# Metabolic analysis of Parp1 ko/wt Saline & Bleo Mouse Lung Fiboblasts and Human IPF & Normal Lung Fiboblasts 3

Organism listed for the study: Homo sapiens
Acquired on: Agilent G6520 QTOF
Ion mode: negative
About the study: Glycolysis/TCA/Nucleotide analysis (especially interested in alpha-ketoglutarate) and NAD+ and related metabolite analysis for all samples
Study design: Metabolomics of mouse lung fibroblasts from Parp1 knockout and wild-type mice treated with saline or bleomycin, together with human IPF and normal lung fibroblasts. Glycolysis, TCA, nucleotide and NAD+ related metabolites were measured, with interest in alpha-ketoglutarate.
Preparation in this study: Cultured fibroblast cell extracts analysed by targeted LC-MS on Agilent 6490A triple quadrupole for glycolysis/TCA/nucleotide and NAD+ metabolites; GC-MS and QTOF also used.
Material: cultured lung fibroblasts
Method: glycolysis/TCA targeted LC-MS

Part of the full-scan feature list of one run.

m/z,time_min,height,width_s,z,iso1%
241.216,0.51,1.7e3,39,-,-
241.217,0.76,1.7e3,82,-,-
248.043,0.84,2.0e3,61,-,-
151.052,0.92,1.8e3,7,-,-
249.035,1.04,5.1e3,22,-,-
755.983,1.22,1.9e3,42,-,-
208.934,1.26,2.0e3,72,-,-
249.036,1.57,5.8e3,50,-,-
242.175,1.72,5.4e3,8,1,19
437.287,1.72,3.0e3,7,-,-
413.245,1.74,1.7e3,6,-,-
193.053,1.77,2.1e3,112,-,-
248.043,1.84,2.0e3,12,-,-
1030.011,1.87,4.7e3,70,1,30
554.342,1.88,1.6e3,37,-,-
1062.017,1.93,2.2e3,24,1,27
421.141,1.95,4.4e3,41,-,-
413.248,1.95,3.0e3,22,-,-
868.599,1.95,2.1e3,26,-,-
791.560,1.95,1.8e3,33,-,-
817.562,1.95,1.7e3,35,-,-
671.266,1.95,1.6e3,8,1,36
734.532,1.97,4.8e3,15,1,52
792.553,1.97,3.1e3,34,-,-
343.170,1.97,2.4e3,16,-,-
844.582,1.97,2.3e3,15,-,-
820.572,1.97,2.2e3,12,1,42
695.311,1.98,4.2e3,20,1,38
840.570,1.98,3.0e3,30,1,47
819.587,1.98,2.7e3,27,-,-
852.605,1.98,2.6e3,28,1,50
828.570,1.98,2.4e3,27,1,51
866.587,1.98,1.9e3,30,1,59
586.495,2.00,7.7e3,18,-,-
596.524,2.00,5.9e3,19,1,47
588.493,2.00,3.3e3,18,1,38
611.543,2.00,1.9e3,19,1,36
449.173,2.00,1.8e3,23,1,38
401.323,2.00,1.8e3,27,-,-
570.466,2.00,1.6e3,17,-,-
572.479,2.02,1.0e4,21,1,37
446.189,2.02,8.2e3,25,1,20
389.291,2.02,2.0e3,25,-,-
242.175,2.05,9.3e3,31,1,17
239.157,2.05,5.7e3,29,-,-
818.583,2.05,5.6e3,30,-,-
610.539,2.05,4.2e3,19,-,-
587.498,2.05,3.0e3,21,-,-
283.202,2.05,2.2e3,25,-,-
826.582,2.05,2.0e3,29,-,-
706.631,2.05,1.8e3,17,1,50
154.946,2.05,1.7e3,22,-,-
445.185,2.07,2.6e4,27,-,-
59.014,2.07,1.5e4,28,1,3
473.216,2.07,9.6e3,23,1,31
437.289,2.07,9.4e3,25,1,32
703.548,2.07,2.5e3,13,-,-
536.502,2.07,1.8e3,23,-,-
816.559,2.08,3.3e3,33,-,-
299.179,2.08,3.2e3,28,-,-
682.587,2.08,2.2e3,21,-,-
793.555,2.08,1.7e3,25,-,-
761.580,2.10,2.7e3,27,1,71
790.557,2.12,3.9e3,33,-,-
157.123,2.13,6.5e3,35,-,-
461.288,2.15,2.3e3,19,-,-
336.325,2.20,1.9e3,20,-,-
185.112,2.23,2.5e3,27,-,-
217.021,2.27,4.7e3,6,-,-
298.047,2.30,2.1e3,21,-,-
420.108,2.32,2.8e3,40,-,-
224.028,2.33,6.1e3,23,-,-
297.047,2.35,6.6e3,23,-,-
241.058,2.35,5.0e3,24,1,19
371.065,2.37,1.7e3,27,-,-
239.059,2.40,3.8e4,22,1,22
165.040,2.40,3.0e4,23,1,16
223.027,2.40,2.7e4,24,-,-
225.026,2.40,3.9e3,21,-,-
313.077,2.42,2.5e4,22,1,32
149.009,2.42,5.7e3,22,-,-
91.022,2.42,5.5e3,23,-,-
1033.986,2.42,3.5e3,203,-,-
123.044,2.47,6.3e4,20,1,9
121.029,2.47,2.9e4,20,1,9
199.076,2.47,1.4e4,14,1,15
93.034,2.47,2.9e3,15,-,-
693.969,2.50,1.6e3,22,-,-
119.035,2.51,2.5e5,28,1,7
996.011,2.51,1.9e5,25,-,-
727.992,2.51,1.5e4,23,1,14
982.996,2.51,1.5e4,86,1,20
855.976,2.51,1.2e4,21,1,20
998.015,2.51,8.4e3,27,1,11
827.985,2.51,4.7e3,25,-,-
581.957,2.51,3.7e3,24,1,13
715.971,2.51,2.5e3,18,-,-
1005.970,2.51,2.4e3,23,1,28
955.972,2.53,4.2e5,22,1,19
939.999,2.53,1.5e4,15,1,21
966.996,2.53,1.4e4,30,1,21
794.546,2.53,6.1e3,7,1,43
768.528,2.53,4.2e3,7,1,55
739.533,2.53,3.5e3,9,-,-
792.541,2.53,3.4e3,7,1,44
755.983,2.53,2.8e3,22,1,22
116.928,2.53,2.7e3,8,-,-
828.566,2.53,2.1e3,8,1,59
780.559,2.53,1.9e3,9,1,56
150.933,2.53,1.8e3,24,-,-
802.548,2.53,1.7e3,5,1,56
796.023,2.53,1.6e3,25,1,27
409.310,2.55,1.1e4,8,1,31
737.533,2.55,8.6e3,13,-,-
401.115,2.55,3.1e3,12,1,27
684.601,2.55,1.9e3,10,1,54
530.300,2.56,2.8e3,12,1,43
293.053,2.56,2.6e3,15,-,-
105.033,2.56,1.7e3,15,-,-
734.532,2.58,7.8e3,10,1,48
365.138,2.58,6.1e3,13,1,29
335.127,2.58,3.6e3,9,1,29
235.181,2.58,2.5e3,12,-,-
105.035,2.58,1.7e3,20,-,-
229.086,2.60,7.4e4,9,1,15
233.153,2.60,5.1e3,9,1,23
554.343,2.60,3.5e3,8,1,34
227.071,2.60,3.0e3,7,-,-
211.075,2.60,3.0e3,10,-,-
566.380,2.60,2.2e3,9,1,42
556.318,2.60,1.9e3,14,-,-
540.361,2.60,1.6e3,7,1,40
259.096,2.61,9.2e4,10,1,16
153.055,2.61,3.7e4,14,1,11
761.579,2.61,6.3e3,9,-,-
241.088,2.61,4.4e3,9,-,-
818.591,2.61,3.8e3,7,1,53
776.559,2.61,3.4e3,11,1,55
788.526,2.61,2.7e3,11,1,54
580.361,2.61,2.4e3,7,1,28
778.573,2.61,2.3e3,9,1,38
582.375,2.61,1.8e3,11,1,35
766.537,2.63,2.6e4,12,1,52
764.523,2.63,1.5e4,11,1,48
748.527,2.63,1.4e4,12,1,44
722.511,2.63,1.3e4,13,1,47
750.540,2.63,8.7e3,12,1,46
790.545,2.63,6.8e3,10,1,46
746.512,2.63,6.7e3,12,1,54
792.558,2.63,5.3e3,9,1,47
774.541,2.63,4.5e3,10,1,42
762.548,2.63,4.2e3,6,1,42
772.527,2.63,3.7e3,10,1,53
257.080,2.63,2.0e3,14,-,-
295.073,2.65,7.0e3,13,1,28
738.515,2.65,5.0e3,13,-,-
135.044,2.65,4.9e3,13,1,13
740.525,2.65,2.5e3,19,1,46
742.537,2.66,2.9e3,20,1,53
263.095,2.66,2.0e3,17,-,-
716.521,2.68,2.3e3,22,1,45
720.497,2.68,2.1e3,11,1,56
714.509,2.70,1.8e3,14,1,45
431.126,2.75,2.9e3,18,1,28
271.098,2.75,2.7e3,7,-,-
289.108,2.78,5.7e4,13,1,19
395.148,2.78,6.4e3,17,1,30
325.084,2.80,9.7e3,12,-,-
245.077,2.80,2.9e3,31,1,19
271.096,2.80,2.7e3,14,1,21
181.072,2.80,1.8e3,19,-,-
327.083,2.81,3.4e3,14,1,25
143.107,2.86,1.8e3,138,-,-
281.053,2.90,2.8e3,39,-,-
183.066,2.91,2.1e3,21,-,-
151.054,2.91,1.7e3,10,-,-
461.135,2.93,2.2e3,17,-,-
319.117,2.95,9.8e3,17,1,20
425.158,2.95,6.0e3,15,1,30
388.154,2.95,2.5e3,16,1,39
355.093,2.96,3.5e3,17,1,24
698.618,2.96,1.8e3,25,-,-
302.065,2.98,3.8e3,35,1,14
241.216,2.98,1.7e3,58,-,-
865.501,3.05,2.2e4,13,1,52
869.530,3.05,7.2e3,16,1,43
320.122,3.05,2.4e3,7,-,-
841.501,3.06,1.8e4,15,-,-
867.515,3.06,1.6e4,14,1,45
843.515,3.06,1.3e4,14,-,-
304.062,3.06,1.9e3,35,-,-
134.046,3.08,3.9e3,39,-,-
285.102,3.08,2.3e3,15,-,-
839.485,3.09,4.1e3,14,1,54
819.516,3.11,3.0e4,15,1,50
817.501,3.11,1.6e4,16,1,54
842.505,3.11,8.9e3,15,-,-
844.520,3.11,6.4e3,14,1,84
847.543,3.11,1.8e3,12,-,-
795.516,3.13,1.3e4,18,-,-
821.530,3.13,1.3e4,16,1,39
793.501,3.13,1.0e4,15,-,-
791.487,3.13,5.8e3,15,-,-
815.485,3.13,2.6e3,14,-,-
281.042,3.13,2.3e3,7,1,17
266.089,3.14,1.9e3,32,-,-
326.108,3.16,3.7e3,34,-,-
794.507,3.18,5.7e3,16,-,-
792.496,3.18,3.2e3,13,-,-
489.277,3.18,2.8e3,15,1,32
796.519,3.19,6.3e3,16,1,78
464.312,3.19,2.4e3,19,-,-
455.174,3.19,2.1e3,18,1,28
462.296,3.21,3.0e3,16,1,34
771.516,3.23,8.0e3,32,-,-
769.503,3.23,3.9e3,24,1,49
151.057,3.23,1.6e3,20,-,-
480.308,3.24,1.5e4,14,1,26
473.281,3.26,4.1e3,13,-,-
335.225,3.26,3.9e3,13,-,-
772.520,3.28,4.5e3,29,-,-
524.275,3.28,1.9e3,16,1,32
743.490,3.28,1.8e3,21,-,-
500.276,3.29,7.9e3,14,1,33
279.038,3.29,6.1e3,43,-,-
436.281,3.29,3.8e3,15,1,43
151.059,3.29,1.8e3,16,-,-
421.225,3.31,1.7e5,13,1,22
478.292,3.31,8.0e3,15,1,32
243.061,3.31,5.9e3,37,-,-
466.305,3.31,2.1e3,13,-,-
351.219,3.31,1.6e3,15,-,-
321.210,3.33,4.2e3,14,1,19
465.304,3.34,4.0e3,14,-,-
281.037,3.34,2.5e3,35,-,-
452.277,3.34,2.4e3,19,1,33
337.205,3.36,2.2e3,14,1,24
285.100,3.39,3.1e3,49,-,-
307.193,3.41,4.1e3,14,-,-
759.517,3.41,1.6e3,31,1,51
450.262,3.44,1.8e3,13,1,31
293.178,3.46,1.5e4,14,1,20
323.188,3.46,2.3e3,10,-,-
747.517,3.51,6.9e4,38,1,44
773.532,3.51,4.6e4,37,1,47
745.501,3.51,9.7e3,31,1,44
429.077,3.51,1.7e3,14,1,33
309.174,3.53,3.6e3,15,1,18
353.201,3.53,2.9e3,15,1,22
733.502,3.53,2.6e3,22,1,42
349.205,3.53,1.8e3,13,-,-
397.226,3.53,1.7e3,14,1,23
279.163,3.54,9.2e3,16,-,-
339.198,3.56,1.5e4,16,-,-
250.143,3.56,2.4e3,13,-,-
719.485,3.58,6.3e3,27,1,54
761.536,3.59,2.7e3,44,-,-
280.165,3.59,2.0e3,13,-,-
340.202,3.61,4.0e3,16,-,-
183.008,3.64,1.8e3,25,-,-
265.147,3.66,3.9e4,15,1,14
465.292,3.66,2.2e3,21,1,39
367.357,3.66,1.9e3,18,1,32
325.183,3.67,3.4e4,16,1,22
151.058,3.67,1.8e3,32,-,-
303.201,3.71,5.3e3,16,1,20
239.074,3.72,2.6e3,12,-,-
311.168,3.79,3.8e4,17,1,19
247.040,3.81,2.2e3,63,-,-
248.972,3.86,1.1e4,82,-,-
297.152,3.87,1.3e4,19,1,24
237.116,3.87,3.7e3,18,-,-
311.294,3.92,4.3e3,18,1,26
359.293,3.92,2.3e3,18,1,30
275.168,3.94,1.4e4,18,1,19
777.554,3.94,2.1e3,51,-,-
357.277,3.94,2.0e3,21,1,27
215.032,3.96,7.1e4,89,1,9
309.278,4.02,3.8e3,21,1,32
333.276,4.02,2.2e3,20,1,26
181.070,4.04,3.5e3,99,-,-
322.166,4.04,3.4e3,17,-,-
331.263,4.06,1.3e4,20,1,24
134.046,4.07,6.0e3,36,1,13
209.081,4.07,1.6e3,8,-,-
379.250,4.09,3.0e3,21,1,34
151.054,4.09,1.7e3,19,-,-
307.262,4.11,3.3e3,23,-,-
507.296,4.11,2.2e3,16,-,-
71.014,4.11,1.9e3,73,-,-
327.232,4.12,4.3e4,20,1,26
329.247,4.12,2.8e4,20,1,24
463.326,4.12,5.5e3,21,-,-
363.208,4.12,3.2e3,15,1,30
295.263,4.12,1.9e3,17,-,-
283.263,4.16,2.7e5,22,1,19
297.277,4.16,2.3e3,22,-,-
365.219,4.17,2.1e3,19,-,-
464.329,4.17,1.6e3,22,-,-
306.250,4.19,4.0e3,24,-,-
209.083,4.19,2.3e3,12,-,-
461.310,4.22,2.6e3,22,1,29
101.024,4.22,1.8e3,72,-,-
303.232,4.24,1.9e5,22,1,21
305.246,4.24,1.9e4,23,-,-
339.207,4.24,7.1e3,23,1,24
113.023,4.24,4.9e3,90,-,-
281.248,4.25,1.0e5,24,1,20
483.294,4.25,6.1e3,22,1,31
89.024,4.29,7.8e3,75,-,-
161.045,4.30,2.8e3,53,-,-
301.216,4.32,2.9e4,23,-,-
269.247,4.32,1.1e4,26,1,20
321.212,4.34,3.8e3,27,-,-
869.552,4.35,8.8e3,38,1,58
911.561,4.35,2.0e3,29,-,-
251.095,4.37,3.1e3,23,-,-
271.230,4.37,1.8e3,14,-,-
885.549,4.39,1.0e5,39,1,51
279.232,4.39,2.9e4,24,1,22
883.533,4.39,2.2e4,33,1,53
858.521,4.39,3.9e3,36,-,-
881.517,4.39,1.8e3,24,-,-
302.220,4.40,6.4e3,23,-,-
143.034,4.40,1.9e3,39,-,-
310.149,4.42,2.3e4,38,-,-
255.232,4.44,2.3e5,25,1,17
267.232,4.44,6.9e3,24,1,20
277.216,4.44,3.7e3,24,1,23
435.295,4.45,3.8e3,22,1,29
859.529,4.49,2.2e3,34,-,-
857.518,4.50,7.1e3,33,-,-
351.219,4.50,2.9e3,28,1,29
121.030,4.52,3.4e3,20,1,14
130.086,4.59,1.7e5,55,1,7
253.216,4.59,4.3e4,26,1,18
293.179,4.59,6.8e3,30,1,22
242.219,4.59,2.4e3,33,-,-
187.006,4.60,3.0e3,21,-,-
251.200,4.60,2.5e3,26,1,23
897.019,4.60,1.6e3,18,-,-
249.184,4.64,3.9e3,29,-,-
557.284,4.65,3.7e3,32,-,-
297.245,4.65,2.6e3,12,1,22
241.216,4.72,1.2e4,30,-,-
555.271,4.72,1.1e4,34,-,-
297.242,4.74,2.2e3,17,-,-
227.201,4.80,2.5e4,31,1,17
239.123,4.82,4.7e3,26,-,-
225.183,4.82,1.7e3,8,-,-
556.274,4.84,4.2e3,33,-,-
176.045,4.84,1.7e3,65,-,-
509.287,4.85,9.8e3,35,1,28
531.271,4.87,3.9e3,31,1,35
168.066,4.92,4.8e3,51,-,-
172.989,4.92,1.6e3,20,-,-
319.226,4.93,1.9e3,24,-,-
269.233,4.95,1.7e3,15,-,-
483.271,4.97,2.0e3,31,1,33
157.036,5.00,2.4e3,35,-,-
121.032,5.00,1.6e3,160,-,-
507.271,5.05,2.8e3,35,-,-
353.048,5.07,5.6e3,27,1,26
88.040,5.08,4.3e3,59,-,-
482.174,5.10,4.8e3,32,1,33
691.973,5.12,2.6e3,61,-,-
1176.237,5.12,1.7e3,6,1,52
243.062,5.15,6.7e3,61,-,-
134.894,5.15,6.1e3,221,-,-
213.185,5.18,5.0e3,35,-,-
299.257,5.20,4.4e3,38,1,24
199.170,5.22,1.2e4,38,-,-
299.201,5.22,2.1e3,34,-,-
200.173,5.38,2.0e3,35,-,-
418.110,5.42,1.7e4,54,1,18
248.972,5.42,1.1e4,465,1,6
151.042,5.42,2.0e3,24,-,-
117.074,5.45,2.3e3,65,-,-
296.135,5.48,1.6e3,55,-,-
116.071,5.51,3.2e4,63,-,-
309.170,5.55,3.8e3,50,-,-
239.077,5.56,1.3e4,79,-,-
179.055,5.58,3.0e4,116,-,-
293.175,5.63,4.1e3,54,1,25
180.059,5.63,2.5e3,68,-,-
185.153,5.66,2.9e3,48,-,-
114.055,5.73,1.1e4,63,-,-
377.084,5.78,2.2e3,89,-,-
115.072,5.80,1.7e3,16,-,-
282.084,6.01,2.2e3,25,-,-
237.081,6.04,5.1e3,52,-,-
242.078,6.13,5.1e3,15,-,-
164.071,6.16,5.7e4,62,-,-
203.081,6.16,2.2e4,45,-,-
209.093,6.19,2.2e3,35,-,-
147.044,6.21,4.1e3,60,-,-
227.201,6.26,1.7e3,14,-,-
165.074,6.31,6.9e3,57,-,-
171.137,6.31,4.6e3,77,-,-
204.085,6.33,3.3e3,37,-,-
